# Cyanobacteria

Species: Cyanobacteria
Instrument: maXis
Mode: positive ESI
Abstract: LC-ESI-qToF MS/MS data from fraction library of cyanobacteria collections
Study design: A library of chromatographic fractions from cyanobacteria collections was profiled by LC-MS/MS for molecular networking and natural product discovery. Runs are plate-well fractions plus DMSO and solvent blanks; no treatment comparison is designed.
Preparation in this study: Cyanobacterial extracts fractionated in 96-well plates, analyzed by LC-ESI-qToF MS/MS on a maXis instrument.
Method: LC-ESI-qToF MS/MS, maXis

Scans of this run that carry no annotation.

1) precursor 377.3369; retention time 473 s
108.0874  10
121.1018  9
129.0656  11
135.1121  9
137.1287  12
141.0698  21
142.0742  23
145.1260  13
149.1320  20
155.0829  9
157.0992  100
158.1021  30
159.0806  10
159.1132  62
160.1159  14
173.1500  11
177.1141  9
182.1048  9
190.0431  10
195.1161  20
199.1479  9
205.1572  9
211.1559  11
251.1741  15
253.1900  32
263.1255  10
284.2171  9
294.9297  12
301.1400  9
306.2338  9
307.1436  10
323.6674  10
337.3591  9
351.3344  11
361.2913  23
375.3028  16

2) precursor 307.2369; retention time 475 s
89.0635  48
97.9865  59
106.9502  44
116.0229  48
123.0776  52
124.1154  49
138.0616  67
142.0138  41
159.1175  40
167.0730  41
187.1430  47
195.1364  39
197.1305  48
226.1429  46
257.2273  47
264.2010  56
276.1727  61
286.1025  39
286.1261  56
287.0085  46
289.2590  39
293.2127  39
303.3149  50
305.1614  100
305.2990  42

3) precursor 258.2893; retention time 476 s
149.0947  46
149.1336  63
154.9399  43
172.0804  44
175.1426  48
179.9624  52
187.1512  67
188.9772  44
192.9323  51
197.0276  57
203.0672  51
205.9905  45
210.1362  50
219.0843  43
223.1330  62
224.1510  50
233.1190  43
247.0668  46
256.2606  93
256.2985  100

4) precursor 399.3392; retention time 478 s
119.0851  16
159.1112  15
161.0955  28
173.0942  40
175.1068  19
194.1284  18
195.1252  19
199.1558  15
200.1562  15
209.1317  15
218.1983  15
219.2020  17
220.9352  15
223.1448  23
225.1771  17
227.1457  15
259.1718  16
269.1929  25
293.2195  29
299.2688  24
301.1419  21
312.2679  17
323.2687  16
329.2018  23
329.2795  16
337.2845  20
353.3112  21
361.2769  29
363.3035  100
364.3132  32
372.3346  19
378.3166  23
381.3133  95
382.3203  51
384.3366  24
397.3012  28

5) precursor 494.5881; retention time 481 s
166.0894  34
195.0227  28
199.0683  34
226.9470  46
249.1331  33
254.1723  32
257.0585  29
260.1087  28
285.1846  28
288.9224  80
289.9030  26
320.2180  32
357.1374  36
357.1825  34
362.9193  43
378.8953  31
379.1782  26
380.8622  31
405.7827  29
408.3125  28
410.3340  39
416.2578  26
446.3245  32
451.3217  88
452.3214  41
453.3320  69
454.3260  44
455.3107  100
456.3141  63
456.3799  31
468.7725  28
471.3660  37
474.2527  34
479.3121  29
492.3020  45
492.3831  34

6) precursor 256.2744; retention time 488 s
109.0996  82
127.8934  73
133.0747  73
137.0951  93
139.0761  64
187.0859  71
188.9910  88
193.1404  100
194.1340  70
195.1365  66
195.9158  59
197.0792  91
215.1135  66
219.1786  79
220.1344  79
222.2212  77
226.9519  71
233.0613  66
254.0388  70

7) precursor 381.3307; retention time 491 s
108.9000  4
109.0983  4
142.0750  7
146.1011  4
150.1220  4
157.0986  10
158.1031  5
175.1095  9
175.1356  5
179.0841  4
182.1030  4
183.1146  4
187.1147  4
195.1155  11
197.1307  12
199.1505  5
201.1176  5
208.1196  4
209.1316  5
212.1490  8
215.9345  5
223.1450  9
224.1491  5
232.1627  6
236.1494  4
251.1758  8
252.1830  8
253.1860  4
263.1764  5
349.2815  10
359.7671  4
363.1728  4
363.3011  100
364.3044  15
378.3912  4

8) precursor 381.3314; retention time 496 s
109.1058  8
115.0538  8
131.0846  10
141.0501  8
150.1367  8
157.1002  18
158.1024  10
159.1125  12
175.9505  9
178.0769  8
183.1107  9
184.1221  8
195.1337  9
222.1351  8
235.1412  10
238.1480  11
242.9203  8
243.9513  9
249.1642  9
250.1682  15
252.1705  8
257.1859  8
301.8928  8
306.1642  9
313.1092  8
326.2472  9
331.2345  8
335.2093  9
336.1501  9
353.3171  8
363.3031  100
364.3058  42
365.0454  10
379.3358  96
379.3871  8
379.4142  8

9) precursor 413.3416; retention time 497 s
125.1324  17
145.0990  29
171.0796  15
173.1345  18
174.0996  14
188.1139  20
191.1453  16
201.1753  16
220.1406  15
233.1589  14
251.1865  16
260.2533  15
262.9399  18
267.1667  14
269.1874  19
287.2044  16
298.2688  15
299.2079  19
314.7071  16
319.8300  16
335.2762  15
365.3236  30
375.3011  23
377.3190  22
380.2993  18
381.3168  30
393.3151  39
394.3162  61
394.4009  14
395.2908  14
395.3694  27
395.7618  21
397.3076  24
406.2802  18
410.3059  14
411.3296  100

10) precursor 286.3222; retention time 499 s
157.1030  34
211.1416  38
220.9267  43
246.1574  46
259.2082  42
268.2999  42
269.1861  37
284.2877  100

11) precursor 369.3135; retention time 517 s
107.9633  69
174.1362  67
211.1994  71
220.9325  72
244.9441  76
301.1974  69
309.1597  76
311.2258  74
319.1928  72
327.2249  83
328.2312  62
343.2154  64
366.2978  100
367.2150  50

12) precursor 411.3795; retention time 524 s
107.0833  7
145.1005  6
151.1164  5
155.0834  5
157.1020  6
159.1150  8
165.1569  8
169.0977  7
173.1272  6
183.1129  7
185.1295  6
199.1473  7
209.1323  6
211.1458  13
213.1595  7
214.1697  7
217.1553  8
225.1616  5
226.1641  5
231.1682  5
239.1743  8
253.1921  5
257.1863  6
271.2108  6
273.2289  5
295.2385  5
311.2729  7
313.2507  8
313.2862  6
321.8619  5
351.3047  9
353.3058  7
393.3517  100
394.3554  25
395.3540  8
409.3412  5

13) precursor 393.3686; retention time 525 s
95.0846  27
109.1038  35
119.0939  30
122.1059  27
132.0916  25
141.1471  28
142.0775  38
146.0988  25
157.0985  100
158.1052  64
158.9671  24
159.1181  81
160.1178  49
161.1333  32
171.1213  35
184.0412  35
185.1472  33
195.1171  27
196.1183  29
197.1317  28
199.1496  41
211.1532  27
220.1315  28
239.1721  33
253.1388  41
289.1577  34
391.3260  30

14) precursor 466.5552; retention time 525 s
167.9181  81
232.1053  91
241.8823  94
242.2881  94
265.9609  85
271.0979  94
283.1144  94
335.1767  100
339.6627  91
344.1786  83
421.3553  72
460.1932  89
464.2970  79
464.5114  87

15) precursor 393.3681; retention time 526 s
115.0687  19
123.1163  20
135.1144  19
137.1347  18
145.0983  22
149.1311  19
157.0754  19
157.0992  100
158.9619  20
159.1136  68
163.1066  23
171.1157  19
197.1256  28
205.1572  18
224.9025  19
225.1712  23
235.1260  21
239.1719  21
251.1663  34
251.2073  21
261.0754  20
270.1906  25
292.8890  22
301.1247  20
312.2398  21
321.2370  25
329.2486  18
341.6755  24
350.0446  21
355.0711  23
365.3229  24
377.3187  50
389.4394  19
391.2246  21
391.2813  20
391.3336  41

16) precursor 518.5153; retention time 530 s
184.8849  73
189.1063  82
191.1785  82
262.2416  84
263.1158  100
425.2975  75
443.8602  75
470.3610  61
499.2722  80
515.3534  73
515.8546  73
516.3608  67
516.8270  82

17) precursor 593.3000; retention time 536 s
128.0669  27
137.0952  27
158.0925  29
158.9635  27
166.0867  36
183.0462  31
249.1613  29
256.9021  27
329.3176  29
374.8343  24
376.8524  34
388.8520  21
431.1684  28
433.1937  26
445.2073  20
446.2065  19
447.2163  20
448.2165  18
457.8564  31
459.2287  28
461.2210  36
461.2455  44
462.1637  27
462.2366  22
515.2361  22
518.2356  26
533.2525  100
534.2548  73
536.2532  20
561.2486  24
564.2277  28
565.2399  28
565.2783  23
572.0698  24
575.2638  32
591.4095  21

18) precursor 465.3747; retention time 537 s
115.9588  100
164.9881  57
171.0794  57
239.1475  58
242.2911  54
267.1438  53
270.3218  53
339.2520  46
368.7552  49
369.1834  54
389.9388  58
402.2819  57
421.3508  37
430.3648  57
440.2230  61
446.3580  59
462.3605  50

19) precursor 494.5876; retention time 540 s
174.0892  50
242.2834  100
263.1512  45
270.3145  53
282.2546  71
288.9279  43
300.2210  47
305.1451  52
308.1076  54
337.1952  43
344.9954  63
357.2489  50
359.1490  49
373.2805  48
378.3301  45
381.0488  47
386.2455  48
413.2522  48
419.2767  57
426.2830  50
430.1216  48
454.3542  49
455.2455  48
458.7772  47
463.6758  51
463.8472  54
466.3526  47
471.4527  47
476.2794  49
481.2354  61
483.3685  46
490.3258  68
491.3699  66
491.8907  49
492.5280  67
492.5619  49

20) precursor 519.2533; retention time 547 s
217.0651  71
249.2051  97
270.3125  100
301.7711  66
345.8420  71
371.1937  80
387.1765  68
435.2382  71
444.3584  76
452.8317  59
494.2633  59
516.3392  93
516.4459  93
516.5092  61
517.3615  61
517.4324  75

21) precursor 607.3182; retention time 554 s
128.9553  31
226.9465  27
244.8403  26
277.1323  30
277.1801  46
312.8687  26
345.2487  29
368.2111  35
447.2124  25
460.2078  19
461.2422  27
473.2411  26
474.2375  33
487.3430  25
490.2688  29
517.2448  25
533.2525  100
534.2458  54
535.1232  37
535.2703  83
536.2651  31
566.7906  25
577.6603  26
604.3683  49
604.4246  21
605.4091  26
605.8077  26

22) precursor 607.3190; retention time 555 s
226.9483  12
268.9672  9
419.2266  7
431.1828  11
433.2362  12
447.2138  30
459.2099  7
460.2255  27
460.3162  8
461.2289  27
462.0430  7
462.2375  8
462.5009  7
471.6675  7
473.2451  8
477.2595  8
491.2432  8
505.2518  9
506.2216  15
519.2334  11
520.2455  8
522.2329  9
533.2536  100
534.2534  63
535.2671  71
536.2656  26
550.2610  10
571.8688  7
577.3604  8
578.2708  13
580.2976  10
586.0828  10
592.4896  8
604.3558  7
604.4077  7
605.4321  8

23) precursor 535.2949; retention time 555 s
196.9840  38
261.1170  42
262.2477  34
279.1892  47
286.1528  40
297.2548  38
299.0522  40
310.2310  35
419.2206  36
434.2267  38
435.2494  100
436.2510  39
447.2147  62
448.2201  31
461.2303  38
463.2823  58
465.3217  36
467.6517  41
469.3103  33
476.2129  36
478.2434  41
490.2441  35
495.3474  35
505.1096  36
506.2375  57
507.2771  81
508.2813  34
509.2649  48
515.3828  54
519.5618  43
532.3701  46
532.5309  35
532.7238  45
533.3220  67
533.4501  37
533.5786  39

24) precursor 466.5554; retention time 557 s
151.0430  73
154.0816  83
182.1130  73
185.1283  92
211.0780  75
220.9828  86
221.1367  92
243.9390  69
250.7157  81
252.8697  77
285.0938  83
286.2746  92
323.2298  62
336.1722  85
346.2828  86
353.2735  77
362.9283  75
367.4034  77
372.8408  73
390.3279  100
397.3271  85
398.3283  50
402.1940  77
404.2345  56
413.1205  71
422.2935  71
440.2773  75
441.3618  58
444.1687  83
451.3771  67
463.2896  71

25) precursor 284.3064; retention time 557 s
59.9238  77
97.0903  75
130.1202  52
133.9464  67
139.1067  67
163.1423  51
163.8753  62
179.0505  52
254.1944  65
282.2762  100

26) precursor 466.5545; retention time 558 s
118.0730  57
172.0022  59
181.0428  43
242.2882  58
243.2835  81
267.1861  52
270.3152  44
296.9020  49
350.9280  44
391.2880  49
397.3248  100
398.3293  81
398.8918  43
399.0475  39
419.7858  43
458.8449  49
464.4084  46

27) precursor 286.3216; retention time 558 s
117.1126  5
144.1337  5
154.1285  5
181.0696  5
225.9127  6
244.2717  6
269.3062  4
274.0553  5
284.1971  4
284.2932  100
284.3387  8

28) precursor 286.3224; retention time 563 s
113.1344  37
124.9932  34
145.9260  30
153.0213  33
201.8980  38
233.0468  48
267.2094  35
284.2581  33
284.2933  100

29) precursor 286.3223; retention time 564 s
148.8155  23
161.0922  21
188.9747  22
206.8830  22
220.9314  21
251.2077  25
253.1515  20
268.2984  36
276.6944  19
284.2911  100
284.3281  19

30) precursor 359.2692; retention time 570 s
97.0983  44
135.0593  54
139.1469  57
169.1458  39
184.8904  38
220.9300  53
226.9472  100
267.2687  26
268.2577  44
285.2725  46
321.1880  46
341.3088  33

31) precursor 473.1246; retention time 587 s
99.9230  6
106.0711  5
116.0511  8
128.1404  9
163.0051  4
164.9625  5
166.9882  5
167.9876  4
172.1125  30
173.1151  7
174.1231  6
200.9441  5
208.0706  4
217.9593  5
235.0041  5
235.1322  4
254.0420  5
255.0264  4
259.0887  4
268.0241  5
270.0240  5
286.0312  7
288.0343  9
319.1999  4
349.1665  5
360.3339  4
363.2263  4
433.1729  4
433.3013  4
437.2503  5
460.2528  6
471.1041  100
471.3202  11

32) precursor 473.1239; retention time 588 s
116.0512  11
117.0570  5
118.0488  6
129.1474  7
171.1607  5
172.1137  25
173.1180  9
174.1071  6
181.9606  5
198.0788  5
205.9400  5
209.0737  5
236.9894  5
238.0077  6
254.0220  5
270.0512  5
286.0322  11
288.0324  8
311.0395  5
346.3396  5
347.9156  5
395.1669  4
437.3144  7
447.8115  5
471.1033  100
471.3299  7

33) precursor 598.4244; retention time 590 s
158.9651  34
213.0060  47
226.9476  100
265.1671  35
299.1122  36
312.3264  41
340.3575  36
362.9233  32
430.9143  34
546.8348  38
587.4068  34
587.9230  41
595.3060  26
595.3914  42
595.5293  35
595.9179  43
596.0151  34
596.3859  35

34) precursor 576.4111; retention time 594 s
129.0485  62
158.9624  51
174.9330  55
184.8900  72
226.9476  54
232.0052  69
240.8969  51
264.1301  60
272.0523  55
346.7867  65
364.2133  55
371.1573  66
439.2516  100
442.8712  69
453.3148  62
525.2583  58
534.2234  68
557.4397  43
558.4602  80
565.8875  68
573.9010  66
574.2957  45
574.4027  77
574.5170  82

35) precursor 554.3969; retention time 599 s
188.9856  35
216.9186  71
229.1583  38
263.1348  40
265.1696  43
288.9176  49
305.1483  41
353.2586  47
385.3617  35
402.2979  43
417.2451  55
418.2377  40
488.5147  35
503.3988  41
509.7421  46
510.8977  52
515.2438  42
518.3749  55
521.3746  47
534.5916  37
543.3857  66
543.8916  74
543.9373  38
544.3784  42
549.9747  55
550.6564  46
551.5139  40
551.6595  74
551.9010  76
552.3947  100
552.5075  38
552.6292  36
552.8444  37
552.8851  47

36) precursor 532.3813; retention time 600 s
155.1785  26
169.1977  22
184.8852  23
210.1197  27
217.1069  22
226.9501  100
232.1334  21
263.1259  21
283.2727  25
285.8210  21
294.9398  23
296.8618  22
336.2536  24
341.3459  34
359.0253  21
378.9157  26
395.2293  25
453.7776  21
467.3011  22
467.3558  25
469.8014  21
473.3962  21
489.8127  35
493.8846  22
499.3403  21
512.6553  26
513.0294  25
521.8605  37
522.3636  25
529.3624  30
529.4061  37
530.3723  65
530.5305  22

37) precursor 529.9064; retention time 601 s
115.8841  41
133.0867  35
158.9626  35
184.8906  35
210.1168  51
222.9347  44
226.9497  100
298.8748  32
474.2800  36
487.8389  44
496.1741  37
514.2247  48
527.3875  36

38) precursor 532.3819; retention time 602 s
158.9646  34
188.1055  50
226.9497  92
228.9538  32
232.1301  34
242.9271  34
243.1505  47
270.3158  31
276.1517  39
320.1793  35
336.3700  31
362.9322  36
363.3032  33
366.9045  32
395.3625  34
395.7148  39
408.7839  33
430.9115  38
466.2642  40
466.7543  31
466.8016  34
469.3164  34
469.8037  34
487.8163  34
489.3518  33
495.3448  31
498.8950  30
521.3605  45
521.8649  86
522.3753  53
522.8782  45
529.3673  38
530.3589  76
530.5232  100
530.8804  34

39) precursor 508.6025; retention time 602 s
131.0553  74
190.8677  63
197.1160  100
226.9615  67
230.9398  65
238.9110  97
256.2933  72
265.7992  63
306.8955  98
337.1955  65
439.1763  65
440.1737  81
453.7872  47
464.5263  89
471.1097  42
471.7946  70
477.3403  81
493.5459  61
505.3218  82

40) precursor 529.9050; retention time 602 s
226.9456  98
253.1899  64
276.1588  85
286.3228  57
294.9441  67
309.2024  62
362.9327  51
366.9236  66
395.2240  79
459.3021  82
469.7822  66
473.7984  80
474.2881  64
498.8950  95
506.2618  69
521.3594  100
526.5258  72
527.3962  72
528.3866  48
